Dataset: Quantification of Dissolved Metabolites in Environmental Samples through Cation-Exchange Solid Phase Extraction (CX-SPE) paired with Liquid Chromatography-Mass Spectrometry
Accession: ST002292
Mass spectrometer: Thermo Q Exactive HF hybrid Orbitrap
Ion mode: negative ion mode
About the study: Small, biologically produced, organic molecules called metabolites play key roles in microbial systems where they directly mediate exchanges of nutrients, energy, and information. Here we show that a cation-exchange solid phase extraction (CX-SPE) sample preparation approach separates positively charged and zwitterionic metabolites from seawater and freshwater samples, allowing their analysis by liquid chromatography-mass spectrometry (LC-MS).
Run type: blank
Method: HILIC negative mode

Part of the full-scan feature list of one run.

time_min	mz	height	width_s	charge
9.07	146.035	2.3e5	4	-
9.07	158.072	2.3e5	4	-
9.07	164.082	2.3e5	4	-
9.07	126.066	2.3e5	5	-
9.07	183.067	2.3e5	5	-
9.07	96.008	2.2e5	4	-
9.07	176.082	2.2e5	5	-
9.07	139.051	2.2e5	4	-
9.07	169.052	2.1e5	4	-
9.07	239.106	2.1e5	4	-
9.07	199.074	2.1e5	5	-
9.07	165.078	2.1e5	4	-
9.07	156.996	2.1e5	5	-
9.07	203.094	2.0e5	5	-
9.07	230.105	2.0e5	3	-
9.07	201.089	2.0e5	3	-
9.07	193.073	2.0e5	5	-
9.07	191.057	2.0e5	4	-
9.07	164.046	2.0e5	4	-
9.07	223.074	2.0e5	3	-
9.07	204.089	1.9e5	5	-
9.07	211.074	1.9e5	3	-
9.07	140.046	1.9e5	5	-
9.07	162.078	1.8e5	5	-
9.07	188.094	1.8e5	5	-
9.07	156.056	1.8e5	5	-
9.07	243.100	1.8e5	4	-
9.07	154.061	1.8e5	4	-
9.07	188.057	1.8e5	7	-
9.07	137.046	1.7e5	6	-
9.07	110.024	1.7e5	10	-
9.07	205.073	1.6e5	6	-
9.07	241.085	1.6e5	3	-
9.07	255.100	1.6e5	3	-
9.07	150.030	1.6e5	4	-
9.07	138.030	1.6e5	5	-
9.07	215.093	1.6e5	4	-
9.07	87.019	1.6e5	4	-
9.07	69.008	1.6e5	6	-
9.07	89.013	1.5e5	4	-
9.07	98.035	1.5e5	5	-
9.07	123.019	1.4e5	5	-
9.07	126.030	1.4e5	8	-
9.07	237.090	1.4e5	6	-
9.07	141.066	1.4e5	8	-
9.07	158.035	1.4e5	4	-
9.07	217.073	1.4e5	3	-
9.07	143.035	1.4e5	4	-
9.07	200.057	1.3e5	5	-
9.07	155.036	1.3e5	6	-
9.07	112.040	1.3e5	4	-
9.07	100.003	1.3e5	4	-
9.07	224.094	1.2e5	4	-
9.07	232.084	1.2e5	4	-
9.07	119.061	1.2e5	8	-
9.07	227.105	1.2e5	8	-
9.07	194.940	1.2e5	46	-
9.07	112.014	1.1e5	5	-
9.07	142.040	1.1e5	3	-
9.07	115.050	1.1e5	4	-
9.07	242.105	1.1e5	7	-
9.07	112.998	1.1e5	18	-
9.07	251.105	1.1e5	4	-
9.07	185.046	1.1e5	6	-
9.07	229.084	1.0e5	6	-
9.07	101.035	1.0e5	4	-
9.07	146.046	1.0e5	5	-
9.07	197.083	9.8e4	5	-
9.07	226.073	9.6e4	7	-
9.07	119.035	9.5e4	4	-
9.07	129.060	9.5e4	5	-
9.07	176.046	9.4e4	3	-
9.07	153.030	9.1e4	7	-
9.07	117.045	8.7e4	3	-
9.07	252.101	8.7e4	4	-
9.07	115.029	8.4e4	6	-
9.07	79.029	8.2e4	21	-
9.07	125.071	7.3e4	9	-
9.07	100.960	6.2e4	11	-
9.08	167.053	1.3e5	5	-
9.08	61.027	6.2e4	9	-
9.10	346.872	8.5e4	13	-
9.10	125.899	6.7e4	58	-
9.10	212.133	6.4e4	9	-
9.12	61.116	1.5e5	9	-
9.13	226.010	7.9e4	9	-
9.13	165.030	7.9e4	9	-
9.13	259.937	5.6e4	15	-
9.13	473.284	4.1e4	28	-
9.15	288.910	3.5e5	10	-
9.15	88.003	3.3e5	4	-
9.15	196.065	2.3e5	15	-
9.15	224.013	2.0e5	13	-
9.15	169.833	2.0e5	9	-
9.15	132.867	1.8e5	12	-
9.15	140.071	1.8e5	215	-
9.15	209.934	1.8e5	9	-
9.15	171.831	1.5e5	7	-
9.15	287.912	1.1e5	11	-
9.15	134.894	1.0e5	9	-
9.15	74.961	9.2e4	11	-
9.15	119.946	6.9e4	18	-
9.15	136.862	6.3e4	10	-
9.15	211.931	5.5e4	11	-
9.15	289.909	5.5e4	9	-
9.15	136.891	4.2e4	7	-
9.16	96.969	2.7e5	11	-
9.16	167.836	1.7e5	9	-
9.16	270.899	5.1e4	8	-
9.16	61.005	4.2e4	9	-
9.18	98.966	1.2e5	12	-
9.18	94.924	1.0e5	8	-
9.18	364.890	9.9e4	9	-
9.18	268.902	9.1e4	13	-
9.18	178.054	5.0e4	38	-
9.18	76.958	4.4e4	11	-
9.20	92.927	1.6e5	8	-
9.20	167.053	1.2e5	11	-
9.20	366.887	5.2e4	10	-
9.21	257.940	1.9e5	9	-
9.21	93.044	1.5e5	11	-
9.21	134.864	1.3e5	15	-
9.21	94.962	5.1e4	16	-
9.21	125.096	4.4e4	12	-
9.21	177.981	4.2e4	7	-
9.23	212.132	7.0e4	17	-
9.23	227.110	6.0e4	14	-
9.23	281.249	5.6e4	34	-
9.24	166.022	5.8e4	13	-
9.27	377.983	4.9e4	22	-
9.29	121.029	2.6e5	35	-
9.29	132.029	1.7e5	10	-
9.29	124.051	1.5e5	5	-
9.32	61.998	7.8e4	12	-
9.32	199.061	5.2e4	11	-
9.37	108.019	1.5e5	5	-
9.37	172.062	1.4e5	5	-
9.37	202.073	1.1e5	10	-
9.37	162.078	9.6e4	7	-
9.37	76.987	9.0e4	11	-
9.37	104.024	7.1e4	7	-
9.37	193.073	5.3e4	12	-
9.37	199.073	5.2e4	7	-
9.37	114.055	4.7e4	14	-
9.38	230.105	4.9e4	8	-
9.41	61.116	1.9e5	43	-
9.41	167.053	1.4e5	19	-
9.41	166.022	6.5e4	44	-
9.43	79.956	2.0e5	75	-
9.43	337.907	1.7e5	197	-
9.43	61.027	7.1e4	10	-
9.45	114.935	1.6e5	23	-
9.45	142.014	9.8e4	8	-
9.45	99.044	8.5e4	22	-
9.46	143.034	2.7e5	14	-
9.46	94.962	5.0e4	19	-
9.48	179.997	4.6e4	16	-
9.49	61.027	7.9e4	15	-
9.49	61.004	5.4e4	7	-
9.51	159.040	5.0e4	15	-
9.52	61.017	6.8e4	21	-
9.54	135.044	1.1e5	13	-
9.56	179.034	2.4e5	11	-
9.56	94.997	5.3e4	33	-
9.60	93.008	3.5e5	4	-
9.60	138.066	3.5e5	5	-
9.60	172.062	3.5e5	8	-
9.60	202.073	3.5e5	5	-
9.60	82.029	3.5e5	35	-
9.60	177.078	3.2e5	7	-
9.60	72.992	3.2e5	4	-
9.60	198.078	3.1e5	8	-
9.60	149.046	3.1e5	8	-
9.60	184.062	3.0e5	4	-
9.60	160.062	2.9e5	4	-
9.60	146.072	2.9e5	9	-
9.60	144.056	2.8e5	9	-
9.60	84.019	2.8e5	4	-
9.60	80.011	2.8e5	891	-
9.60	125.035	2.7e5	5	-
9.60	94.029	2.6e5	5	-
9.60	134.072	2.5e5	4	-
9.60	149.083	2.5e5	4	-
9.60	94.004	2.4e5	4	-
9.60	97.040	2.4e5	7	-
9.60	161.046	2.4e5	7	-
9.60	114.019	2.4e5	5	-
9.60	225.089	2.4e5	4	-
9.60	94.040	2.3e5	4	-
9.60	88.003	2.3e5	4	-
9.60	160.051	2.3e5	8	-
9.60	190.073	2.2e5	7	-
9.60	173.046	2.2e5	5	-
9.60	137.035	2.2e5	4	-
9.60	119.024	2.2e5	9	-
9.60	178.062	2.2e5	4	-
9.60	111.019	2.2e5	7	-
9.60	216.089	2.2e5	5	-
9.60	111.055	2.2e5	30	-
9.60	187.062	2.1e5	10	-
9.60	201.078	2.0e5	5	-
9.60	67.029	2.0e5	8	-
9.60	191.094	2.0e5	4	-
9.60	135.056	2.0e5	7	-
9.60	96.008	1.9e5	7	-
9.60	65.997	1.9e5	25	-
9.60	174.078	1.9e5	5	-
9.60	110.071	1.8e5	4	-
9.60	113.035	1.8e5	8	-
9.60	185.083	1.8e5	5	-
9.60	133.040	1.8e5	9	-
9.60	156.996	1.8e5	5	-
9.60	228.089	1.8e5	6	-
9.60	165.077	1.8e5	5	-
9.60	146.035	1.7e5	5	-
9.60	210.079	1.7e5	7	-
9.60	191.056	1.7e5	16	-
9.60	164.046	1.6e5	7	-
9.60	158.072	1.6e5	4	-
9.60	183.067	1.6e5	10	-
9.60	203.093	1.5e5	7	-
9.60	88.987	1.5e5	5	-
9.60	161.083	1.5e5	9	-
9.60	127.050	1.5e5	5	-
9.60	116.024	1.5e5	9	-
9.60	151.062	1.5e5	5	-
9.60	104.024	1.5e5	4	-
9.60	162.078	1.5e5	8	-
9.60	174.067	1.5e5	7	-
9.60	140.046	1.4e5	7	-
9.60	200.057	1.4e5	4	-
9.60	87.019	1.4e5	5	-
9.60	199.073	1.4e5	7	-
9.60	139.051	1.4e5	5	-
9.60	141.066	1.3e5	6	-
9.60	215.093	1.3e5	4	-
9.60	69.008	1.3e5	15	-
9.60	227.106	1.3e5	7	-
9.60	158.046	1.3e5	7	-
9.60	93.019	1.3e5	5	-
9.60	117.019	1.3e5	4	-
9.60	154.061	1.3e5	8	-
9.60	188.094	1.2e5	5	-
9.60	205.073	1.2e5	4	-
9.60	176.082	1.2e5	5	-
9.60	169.052	1.2e5	5	-
9.60	138.030	1.2e5	5	-
9.60	120.019	1.2e5	11	-
9.60	211.074	1.2e5	7	-
9.60	241.085	1.2e5	3	-
9.60	230.105	1.2e5	5	-
9.60	224.094	1.2e5	5	-
9.60	112.014	1.2e5	5	-
9.60	239.106	1.1e5	5	-
9.60	139.062	1.1e5	4	-
9.60	150.030	1.1e5	5	-
9.60	137.046	1.1e5	5	-
9.60	232.084	1.1e5	5	-
9.60	188.057	1.1e5	8	-
9.60	243.100	1.1e5	8	-
9.60	164.082	1.1e5	11	-
9.60	255.100	1.0e5	7	-
9.60	223.074	1.0e5	7	-
9.60	199.062	1.0e5	6	-
9.60	217.073	9.9e4	4	-
9.60	219.088	9.6e4	4	-
9.60	100.003	9.5e4	4	-
9.60	162.030	9.5e4	4	-
9.60	101.035	9.5e4	6	-
9.60	153.030	9.4e4	7	-
9.60	152.082	9.4e4	7	-
9.60	203.057	8.9e4	3	-
9.60	158.035	8.7e4	7	-
9.60	98.035	8.3e4	14	-
9.60	151.051	8.2e4	9	-
9.60	348.870	8.1e4	7	-
9.60	142.040	7.7e4	13	-
9.60	215.056	7.6e4	7	-
9.60	141.030	7.2e4	7	-
9.60	177.041	7.0e4	13	-
9.60	182.047	6.7e4	17	-
9.60	117.045	6.7e4	10	-
9.60	115.050	6.4e4	9	-
9.60	76.003	6.4e4	26	-
9.60	84.027	6.3e4	22	-
9.60	139.014	6.2e4	7	-
9.60	98.966	6.1e4	7	-
9.60	116.034	6.1e4	7	-
9.60	212.131	6.1e4	16	-
9.60	126.019	5.9e4	18	-
9.60	197.083	5.5e4	15	-
9.60	366.036	5.4e4	8	-
9.60	137.071	5.4e4	10	-
9.60	215.068	5.3e4	9	-
9.60	180.040	5.1e4	9	-
9.60	239.113	4.8e4	74	-
9.62	199.007	2.2e5	6	-
9.62	96.056	1.9e5	10	-
9.62	152.046	1.6e5	7	-
9.62	193.073	1.1e5	6	-
9.62	156.056	1.1e5	8	-
9.62	204.089	1.1e5	7	-
9.62	123.019	1.0e5	8	-
9.62	126.030	9.0e4	7	-
9.62	95.060	7.3e4	8	-
9.62	112.039	6.8e4	7	-
9.62	176.057	6.7e4	10	-
9.62	93.045	5.2e4	16	-
9.62	240.089	4.8e4	9	-
9.62	123.067	4.7e4	8	-
9.62	112.003	4.4e4	7	-
9.62	199.098	4.3e4	30	-
9.65	122.035	2.6e5	7	-
9.65	118.013	1.2e5	5	-
9.65	125.899	7.5e4	11	-
9.65	79.029	5.2e4	19	-
9.65	115.029	4.9e4	11	-
9.66	141.001	1.5e5	35	-
9.66	221.024	1.3e5	10	-
9.66	207.050	4.5e4	37	-
9.69	119.060	9.7e4	10	-
9.69	212.018	7.5e4	57	-
9.69	117.020	5.9e4	4	-
9.69	115.014	4.8e4	11	-
9.71	138.981	4.8e4	8	-
9.71	93.018	4.1e4	19	-
9.73	61.001	2.6e5	10	-
9.73	118.014	1.4e5	6	-
9.73	216.993	9.1e4	10	-
9.74	214.080	2.3e5	132	-
9.74	125.899	6.7e4	16	-
9.74	212.134	6.4e4	16	-
9.76	167.053	1.2e5	10	-
9.77	108.995	4.1e4	106	-
9.77	173.035	4.0e4	28	-
9.79	94.997	4.8e4	7	-
9.80	122.035	2.2e5	15	-
9.80	156.056	7.2e4	9	-
9.80	230.105	5.6e4	9	-
9.80	84.027	4.3e4	16	-
9.80	158.035	4.2e4	9	-
9.82	152.035	5.1e4	17	-
9.84	113.060	8.6e4	16	-
9.84	61.017	7.7e4	8	-
9.84	108.044	5.9e4	15	-
9.85	141.000	1.4e5	18	-
9.88	125.899	9.7e4	19	-
9.88	283.629	6.4e4	984	-
9.88	217.030	5.2e4	10	-
9.88	148.062	4.9e4	7	-
9.88	199.007	4.5e4	27	-
9.90	87.019	2.4e5	9	-
9.90	215.033	1.5e5	15	-
9.91	167.053	1.1e5	22	-
9.91	61.027	6.6e4	22	-
9.93	113.023	5.9e4	22	-
9.95	94.963	5.2e4	19	-
9.95	61.004	4.8e4	12	-
9.96	177.991	7.4e4	8	-
9.99	146.024	9.5e4	21	-
9.99	190.014	8.9e4	11	-
9.99	227.102	5.4e4	26	-
10.01	118.050	9.5e4	17	-
10.01	212.131	7.6e4	58	-
10.01	203.031	5.9e4	10	-
10.02	61.027	6.7e4	16	-
10.04	61.017	1.1e5	11	-
10.04	87.008	1.0e5	101	-
10.07	173.081	3.4e5	9	1
10.07	251.995	5.0e4	8	-
10.07	184.991	4.3e4	17	-
10.09	95.060	4.6e4	13	-
10.10	61.003	6.3e4	12	-
10.10	166.014	5.7e4	41	-
10.10	76.987	4.9e4	23	-
10.13	210.004	7.0e4	9	-
10.15	61.116	1.5e5	7	-
10.15	207.030	8.8e4	11	-
10.15	92.927	4.0e4	12	-
10.18	114.935	1.6e5	43	-
10.18	212.133	6.1e4	18	-
10.18	143.071	5.6e4	18	-
10.18	94.997	5.2e4	25	-
10.20	160.051	1.1e5	5	-
10.20	127.025	9.9e4	12	-
10.20	89.013	8.5e4	9	-
10.20	213.010	5.9e4	10	-
10.20	188.057	4.8e4	35	-
10.20	200.057	4.5e4	27	-
10.20	224.094	4.2e4	12	-
10.20	255.100	4.0e4	9	-
10.21	339.121	6.0e4	11	-
10.21	259.936	4.6e4	24	-
10.21	301.998	4.5e4	10	-
10.23	61.017	1.4e5	7	-
10.23	179.997	1.1e5	9	-
10.24	201.077	1.2e5	24	-
10.24	79.029	4.7e4	20	-
10.26	364.890	4.7e4	45	-
10.28	177.981	1.7e5	10	-
